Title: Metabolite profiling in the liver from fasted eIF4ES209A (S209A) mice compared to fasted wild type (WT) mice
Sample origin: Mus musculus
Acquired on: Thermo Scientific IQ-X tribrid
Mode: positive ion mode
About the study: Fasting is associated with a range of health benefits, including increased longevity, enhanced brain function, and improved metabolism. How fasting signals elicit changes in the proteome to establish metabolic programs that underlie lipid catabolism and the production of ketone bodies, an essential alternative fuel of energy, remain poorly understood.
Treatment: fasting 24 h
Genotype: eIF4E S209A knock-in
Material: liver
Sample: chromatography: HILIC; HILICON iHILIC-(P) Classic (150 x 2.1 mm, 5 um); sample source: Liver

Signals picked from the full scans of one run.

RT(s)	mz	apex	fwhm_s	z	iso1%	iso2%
384	354.128	1.2e5	8	-	-	-
384	229.118	1.2e5	11	-	-	-
384	348.071	1.1e5	9	-	-	-
384	212.084	1.1e5	14	-	-	-
384	178.108	1.1e5	6	-	-	-
384	331.162	1.1e5	9	-	-	-
384	221.059	1.0e5	6	-	-	-
384	84.081	8.7e4	8	-	-	-
384	409.178	8.0e4	8	-	-	-
384	315.109	7.7e4	11	-	-	-
384	306.155	6.8e4	6	-	-	-
384	176.092	6.1e4	8	-	-	-
384	143.118	5.5e4	11	-	-	-
384	188.092	4.8e4	11	-	-	-
386	180.069	5.2e5	8	-	-	-
386	261.145	3.3e5	8	-	-	-
386	84.044	4.1e4	14	-	-	-
387	144.066	3.5e5	9	-	-	-
387	547.182	2.6e5	12	-	-	-
387	242.115	1.3e5	9	-	-	-
389	162.091	2.6e5	9	-	-	-
389	302.088	1.5e5	11	-	-	-
389	386.158	1.1e5	8	-	-	-
390	269.040	3.0e5	5	-	-	-
390	307.096	2.4e5	8	-	-	-
390	176.128	1.0e5	9	-	-	-
392	102.091	4.6e5	12	-	-	-
392	161.571	3.5e5	9	-	-	-
392	162.657	3.2e5	9	-	-	-
392	193.082	1.9e5	9	-	-	-
393	312.194	1.2e5	29	-	-	-
398	226.180	5.0e5	10	-	-	-
398	189.030	4.9e5	9	-	-	-
398	330.130	4.3e5	9	-	-	-
398	320.171	4.2e5	7	-	-	-
398	240.054	3.9e5	16	-	-	-
398	92.037	3.8e5	7	-	-	-
398	261.108	3.6e5	10	-	-	-
398	159.602	3.5e5	9	-	-	-
398	74.096	3.2e5	23	-	-	-
